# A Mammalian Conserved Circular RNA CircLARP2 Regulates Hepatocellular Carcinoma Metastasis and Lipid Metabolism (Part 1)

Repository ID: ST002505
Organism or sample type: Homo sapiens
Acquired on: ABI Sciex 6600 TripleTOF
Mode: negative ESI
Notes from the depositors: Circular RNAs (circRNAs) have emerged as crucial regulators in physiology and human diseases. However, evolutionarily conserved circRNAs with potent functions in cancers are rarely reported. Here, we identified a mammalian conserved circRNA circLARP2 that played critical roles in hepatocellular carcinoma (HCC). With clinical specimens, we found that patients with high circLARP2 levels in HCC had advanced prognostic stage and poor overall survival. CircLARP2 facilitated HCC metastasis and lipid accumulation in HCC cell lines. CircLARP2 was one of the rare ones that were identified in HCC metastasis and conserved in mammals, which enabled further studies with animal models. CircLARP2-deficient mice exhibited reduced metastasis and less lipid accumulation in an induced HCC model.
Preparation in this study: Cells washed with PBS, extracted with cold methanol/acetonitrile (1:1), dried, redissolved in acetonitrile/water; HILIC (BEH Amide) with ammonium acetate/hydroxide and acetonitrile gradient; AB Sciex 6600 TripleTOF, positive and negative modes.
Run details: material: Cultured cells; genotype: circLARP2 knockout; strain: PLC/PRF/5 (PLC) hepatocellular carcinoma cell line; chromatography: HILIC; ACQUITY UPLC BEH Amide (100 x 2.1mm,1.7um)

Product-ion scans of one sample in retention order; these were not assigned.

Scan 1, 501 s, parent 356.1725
78.957 333
131.083 1000
134.045 667
173.105 667

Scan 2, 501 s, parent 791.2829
122.987 113
131.078 56
168.044 282
173.104 113
242.077 1000
262.021 56
280.034 113
280.046 56
306.052 226
307.048 56
351.111 56
365.129 56
386.018 113
425.071 56
425.143 56
445.088 296
463.106 113
548.204 113
608.193 56
608.214 113
628.152 661
672.168 56

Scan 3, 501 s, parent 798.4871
96.964 60
168.046 179
242.077 239
306.059 120
386.018 60
425.137 60
445.099 60
548.174 60
567.046 60
628.131 120
628.159 179
780.493 60
798.484 1000

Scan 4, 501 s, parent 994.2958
280.034 52
386.018 52
445.079 52
628.028 52
628.155 585
628.194 52
629.170 52
722.116 52
752.157 52
798.480 155
798.508 155
811.216 592
812.189 103
812.233 155
896.246 52
957.410 52
992.274 52
992.597 52
992.703 52
994.284 1000

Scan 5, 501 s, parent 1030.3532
96.969 84
194.936 84
485.146 84
628.145 84
811.200 84
811.236 84
827.251 84
827.292 168
847.083 84
847.156 84
848.097 84
869.273 168
869.307 168
911.242 84
911.280 464
911.310 168
912.252 84
929.307 1000
930.292 168
930.322 168
930.335 84
971.207 336

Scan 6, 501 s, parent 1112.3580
280.032 162
380.010 81
646.151 162
745.129 81
746.153 162
827.259 81
830.216 81
831.208 81
869.269 323
869.302 242
911.267 323
911.306 323
929.165 162
929.178 242
929.221 242
929.315 1000
930.288 162
930.314 162
1014.273 162
1014.309 162
1052.371 162
1094.363 162

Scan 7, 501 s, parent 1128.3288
827.255 5
869.265 5
929.281 13
929.324 8
930.296 5
1110.294 5
1124.701 5
1124.743 5
1124.781 8
1124.800 5
1124.833 5
1128.313 1000

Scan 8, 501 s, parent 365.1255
59.014 156
78.958 1000
96.969 311
140.009 156
168.039 311
182.029 156
182.059 311

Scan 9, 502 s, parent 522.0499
78.961 500
96.971 750
138.977 250
153.059 250
158.920 750
168.042 250
176.933 250
241.014 750
241.057 250
241.075 250
272.948 250
280.921 250
320.973 250
338.987 1000
339.010 250
424.005 750

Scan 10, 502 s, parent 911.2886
125.029 62
161.044 62
179.055 124
263.084 62
323.099 196
341.112 273
383.106 93
413.119 93
467.134 93
485.149 278
503.156 124
565.041 124
565.067 93
575.183 62
647.198 93
668.156 62
728.120 62
748.105 207
827.263 910
828.278 93
851.210 309
911.284 1000

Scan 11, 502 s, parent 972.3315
179.059 178
241.057 178
305.081 178
323.097 178
423.094 178
485.152 178
485.174 178
503.156 178
606.075 1000
606.099 178
668.138 178
748.139 178
793.228 356
793.271 356
827.223 178
827.247 356
827.271 534
828.250 178
828.278 534
912.256 356
912.290 534
913.279 356

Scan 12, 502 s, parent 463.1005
78.961 112
96.969 1000
128.036 55
168.046 42
280.037 74
304.074 21

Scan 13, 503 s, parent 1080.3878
853.007 23
982.111 23
988.325 23
988.909 23
1062.337 23
1062.369 23
1080.398 1000

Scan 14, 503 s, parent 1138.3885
194.944 333
995.840 333
1018.336 333
1040.186 333
1040.245 333
1080.361 667
1080.384 1000
1120.365 333
1120.422 333

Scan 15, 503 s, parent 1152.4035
970.047 68
1135.173 68
1138.356 68
1138.385 137
1152.413 1000

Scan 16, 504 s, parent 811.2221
78.959 51
96.967 27
168.039 51
202.957 215
248.000 51
262.026 129
280.030 27
282.915 27
327.171 27
386.007 102
387.016 27
431.060 27
445.097 320
525.059 27
539.063 27
569.086 51
627.001 27
628.022 51
628.060 78
628.148 1000
629.174 51
811.225 129

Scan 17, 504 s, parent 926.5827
78.963 54
96.967 82
173.106 28
176.933 156
194.946 836
280.041 506
359.992 54
378.005 238
445.073 28
463.106 54
561.066 135
581.028 54
628.152 107
646.123 79
646.155 258
726.101 82
726.124 82
744.155 437
829.233 435
867.162 54
867.187 54
926.576 1000

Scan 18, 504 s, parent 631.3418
78.956 200
96.968 200
122.987 200
178.974 200
185.057 200
202.949 200
204.984 400
242.946 200
265.057 400
265.066 200
345.045 400
346.056 400
384.199 800
428.214 600
447.986 400
448.013 600
569.301 400
587.301 1000
588.306 400
613.278 400
613.312 400
613.333 600

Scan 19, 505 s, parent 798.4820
280.039 29
615.876 29
615.960 29
626.382 29
683.443 29
754.491 29
780.474 29
798.473 1000

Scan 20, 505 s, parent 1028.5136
96.965 22
280.032 22
540.039 22
551.400 22
552.090 22
563.059 22
662.097 22
723.121 43
798.425 22
798.473 43
798.489 65
845.150 22
988.754 43
991.283 65
991.482 710
991.699 1000
991.903 759
992.097 716
992.310 85
992.496 65
992.682 43
1028.527 617

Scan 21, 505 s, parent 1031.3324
60.897 17
176.935 17
194.940 17
280.023 17
666.019 17
684.987 17
711.039 17
788.084 17
848.024 32
848.041 17
849.080 32
849.105 32
930.224 17
940.185 17
970.100 17
971.116 17
971.168 49
971.199 81
971.243 32
1028.505 32
1028.541 32
1031.328 1000

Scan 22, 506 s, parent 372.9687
59.011 500
78.958 762
96.969 500
111.006 1000
112.039 500
146.028 262
198.955 500
268.102 262

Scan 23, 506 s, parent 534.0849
78.957 524
113.027 1000
131.040 524
157.016 1000
168.030 524
168.053 524
175.021 1000
290.960 524
323.028 1000
323.041 524
336.088 524
387.118 524
408.003 524
490.173 524
494.098 524

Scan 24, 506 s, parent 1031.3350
194.946 262
501.949 262
562.995 262
665.057 262
666.018 262
788.143 262
789.086 262
848.044 500
848.089 262
849.080 500
912.103 262
930.314 262
940.214 262
953.154 262
971.115 262
971.141 500
971.163 1000
971.212 500
982.467 262
994.714 500
994.887 500
1028.126 500

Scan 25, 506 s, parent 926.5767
78.956 15
96.968 133
176.935 73
194.950 407
280.034 278
359.994 29
378.007 178
463.103 44
543.057 29
561.076 106
581.044 29
628.138 29
628.159 29
646.123 29
646.169 212
646.216 29
726.124 58
744.132 407
811.221 29
829.221 226
867.224 29
926.572 1000

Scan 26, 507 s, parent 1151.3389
45.914 73
96.971 219
176.937 73
194.940 146
280.037 365
646.184 146
744.155 73
869.244 73
926.572 385
927.521 73
927.586 146
967.961 73
968.031 73
989.275 73
989.346 146
1050.745 73
1054.168 73
1073.297 146
1091.088 146
1091.162 146
1091.329 448
1151.354 1000

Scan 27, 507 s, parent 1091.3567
341.109 16
485.143 21
647.217 21
989.271 28
989.320 96
1031.332 639
1032.348 91
1073.325 405
1074.338 63
1074.370 43
1074.397 26
1091.353 1000

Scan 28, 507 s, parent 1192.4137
78.959 26
194.946 26
549.514 26
596.143 26
602.707 26
989.271 50
989.315 50
989.355 26
990.314 26
1009.134 26
1031.318 143
1032.357 50
1072.225 50
1073.279 50
1073.348 126
1074.301 50
1091.339 1000
1091.627 50
1092.314 76
1092.365 136
1174.234 50
1192.427 50

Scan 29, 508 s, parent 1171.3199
194.942 51
636.299 51
647.195 51
949.168 51
989.297 51
1031.305 152
1031.373 202
1032.352 51
1073.187 51
1073.306 51
1073.371 51
1074.319 51
1091.288 101
1091.321 101
1091.362 253
1091.562 51
1091.622 101
1092.319 51
1171.308 1000

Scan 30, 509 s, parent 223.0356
59.014 1000
78.964 667
96.972 333

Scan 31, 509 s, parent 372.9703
59.012 500
78.958 500
85.031 500
96.968 500
111.012 1000
112.039 250
155.009 250
156.944 250
198.953 250
218.890 250
236.904 250

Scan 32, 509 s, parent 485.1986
59.012 22
78.957 44
89.022 22
96.971 44
101.022 22
113.026 67
114.054 22
119.033 44
119.039 22
128.036 22
131.030 22
145.099 22
158.925 44
161.046 44
168.031 22
176.931 22
179.061 67
198.919 44
221.063 121
323.144 67
467.191 44
485.199 1000

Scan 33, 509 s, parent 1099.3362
96.968 250
176.937 500
221.080 250
280.044 250
485.193 1000
916.050 250
999.470 250
1050.330 250
1051.264 250
1081.289 250

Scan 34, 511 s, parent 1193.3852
446.102 8
629.361 8
1092.301 8
1092.375 8
1133.190 8
1133.257 8
1133.276 8
1143.806 8
1175.231 8
1189.572 15
1189.596 8
1189.654 8
1193.394 1000

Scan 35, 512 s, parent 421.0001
59.011 333
78.951 333
78.966 333
96.969 1000
104.040 333
138.980 333
148.027 333
323.031 667
323.152 667

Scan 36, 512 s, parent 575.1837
78.958 200
119.025 200
125.022 200
161.050 200
179.053 1000
263.075 200
383.095 200
383.123 200

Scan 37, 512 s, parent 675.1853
78.958 333
96.968 1000
492.067 333
657.290 333
675.192 667

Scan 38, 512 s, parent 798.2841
122.988 500
154.043 250
168.035 750
168.048 250
179.063 500
180.057 250
323.082 250
323.097 250
341.094 250
341.112 1000
342.104 250
383.106 500
485.159 500
503.131 500
503.178 500
566.181 750
575.207 500
647.156 500
647.203 1000
687.707 500
688.227 500
708.729 500

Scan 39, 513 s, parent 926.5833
78.958 11
96.968 22
176.935 39
194.940 111
216.930 17
226.855 17
227.804 11
280.037 40
378.008 37
463.098 11
561.037 11
561.083 17
628.156 11
646.166 54
726.117 17
726.136 11
743.953 11
744.141 63
829.222 77
923.666 17
923.696 11
926.573 1000

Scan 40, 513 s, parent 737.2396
59.010 200
96.968 200
125.022 200
168.037 200
179.053 1000
184.061 200
263.075 600
264.077 200
305.086 200
323.097 800
324.098 200
341.115 600
342.120 400
383.122 400
467.140 400
485.165 600
486.162 600
503.153 800
596.177 600
596.688 400
629.181 400
647.198 400

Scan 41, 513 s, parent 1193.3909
96.969 6
652.984 6
708.216 6
1189.542 6
1189.600 11
1193.383 1000

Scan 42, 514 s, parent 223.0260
59.013 1000
72.997 344
78.953 344
78.961 344
149.004 344

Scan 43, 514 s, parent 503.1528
59.013 344
78.959 344
96.973 656
179.051 656
221.063 344
246.013 344
272.090 344
300.867 344
318.855 344
328.046 344
340.858 344
356.144 344
383.111 656
449.033 344
467.942 344
467.966 1000
503.146 344

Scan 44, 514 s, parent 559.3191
78.957 344
96.969 344
201.085 180
211.002 344
238.883 180
278.888 180
347.060 344
461.949 180
524.260 180
529.307 1000
529.336 344
541.303 525
542.252 180
542.275 180
557.564 344

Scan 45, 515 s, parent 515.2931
78.959 171
96.974 171
114.020 342
123.055 171
131.046 171
134.026 171
145.094 171
185.052 171
219.050 171
235.960 171
240.924 171
272.074 171
272.953 171
307.073 171
337.068 171
382.238 171
391.118 171
400.264 512
435.101 171
471.316 171
472.110 171
515.288 1000

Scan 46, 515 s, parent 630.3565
89.023 51
125.022 101
143.040 51
161.044 51
169.024 51
179.050 51
179.061 51
204.958 51
204.986 101
224.927 101
238.887 51
250.038 51
256.895 51
265.051 51
265.071 152
346.051 101
376.128 101
447.992 152
600.326 152
600.350 101
612.342 101
630.356 1000

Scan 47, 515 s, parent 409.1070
240.861 667
241.070 1000
242.110 333
243.244 333
244.233 333
245.031 333
245.308 333

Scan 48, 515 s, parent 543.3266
543.083 333
543.286 333
543.332 1000
543.348 333

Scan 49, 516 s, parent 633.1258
318.875 333
328.046 333
334.853 333
504.083 333
543.355 333
544.309 333
633.127 1000

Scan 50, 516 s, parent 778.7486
141.022 667
184.061 333
261.128 333
314.893 333
314.915 667
323.114 667
341.099 667
467.128 333
485.134 333
485.165 333
583.048 333
583.072 1000
647.205 333
665.210 333
665.249 333
667.716 333
681.027 333
697.721 333
737.218 333
748.677 333
748.781 333

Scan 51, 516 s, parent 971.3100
110.981 200
323.094 200
341.109 400
425.103 400
426.013 400
467.128 200
485.140 400
501.934 200
788.103 400
809.249 200
809.265 200
810.244 200
827.231 200
827.259 600
827.296 200
828.238 200
860.781 200
899.269 1000
912.090 200
953.297 200
971.308 800

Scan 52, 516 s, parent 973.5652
790.108 89
827.296 89
829.269 89
901.276 89
901.301 177
914.277 89
956.280 89
971.312 177
973.564 1000

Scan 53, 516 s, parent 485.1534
59.010 96
78.957 192
89.025 479
96.969 192
101.022 192
113.027 192
119.040 384
128.033 96
131.033 288
143.041 192
143.048 96
143.082 96
160.928 96
161.044 288
168.042 192
179.055 671
221.061 1000
306.066 192
307.077 288
308.088 192
309.070 192
370.253 192

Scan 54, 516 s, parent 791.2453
119.033 67
125.024 333
179.053 100
221.070 67
242.081 67
263.082 133
323.028 100
323.094 67
323.102 67
341.099 100
413.119 67
467.140 100
485.152 133
485.174 133
485.193 100
608.044 67
628.155 100
647.205 1000
648.207 67
773.216 100
773.255 67
791.254 337

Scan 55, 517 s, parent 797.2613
96.969 219
125.021 109
179.055 438
221.065 328
263.066 328
318.854 109
323.091 438
341.078 109
341.104 438
413.121 328
413.139 109
449.140 109
467.136 328
485.149 1000
485.177 328
532.107 109
665.187 219
665.209 328
737.202 328
737.217 109
737.237 219
797.257 219

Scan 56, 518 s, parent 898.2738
78.959 132
96.969 1000
280.041 278
323.104 68
341.101 88
467.148 54
485.137 146
503.152 54
737.217 54
747.220 54
756.200 112
756.227 68
758.242 166
758.722 54
779.233 68
779.735 54
788.241 127
800.983 68
827.263 68
847.741 54
848.264 68
898.274 88

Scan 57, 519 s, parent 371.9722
41.004 35
59.012 71
67.013 35
76.003 35
78.961 71
85.029 35
88.041 35
96.954 35
96.967 106
111.008 1000
128.035 71
129.016 35
129.024 35
145.092 35
154.022 106
154.996 106
155.010 71
156.009 35
197.955 106
198.007 71
198.951 71
274.140 106

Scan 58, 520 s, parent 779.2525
89.029 92
119.031 46
125.024 92
161.039 46
179.055 375
194.948 138
216.923 92
221.066 138
263.073 303
314.895 184
323.094 1000
341.107 506
383.117 230
425.135 138
467.146 138
485.146 382
486.156 92
497.959 184
497.972 184
583.045 138
596.084 92
681.020 92

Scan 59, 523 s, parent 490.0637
78.958 600
96.968 367
111.008 600
134.039 233
134.049 467
166.980 667
191.019 233
214.015 233
216.994 233
222.247 233
228.961 233
229.137 367
254.083 367
280.076 367
296.049 467
314.065 1000
361.032 367
361.051 367
410.089 767
472.033 600
472.057 600
490.058 600

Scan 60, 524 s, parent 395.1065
59.017 252
78.959 1000
96.971 315
99.057 63
111.006 126
120.016 126
128.030 63
153.064 63
154.058 63
158.924 63
168.006 63
181.050 63
195.046 63
197.071 63
212.005 126
221.040 63
258.880 63
278.853 63
279.113 126
296.864 63
297.121 63
309.023 63

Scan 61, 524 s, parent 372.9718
59.013 84
67.021 32
78.959 48
85.026 32
96.969 25
111.006 1000
129.016 32
137.004 25
154.996 125
155.014 57
173.009 38
197.963 25
198.955 355
199.001 32
372.967 25

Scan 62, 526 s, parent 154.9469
59.013 1000
76.972 121
78.957 28

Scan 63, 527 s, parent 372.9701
59.010 79
67.020 52
78.956 52
85.021 26
85.035 26
96.967 26
111.011 1000
112.009 26
122.990 26
129.018 26
154.993 52
155.012 52
173.000 26
180.944 26
198.955 131
198.995 26
257.115 26
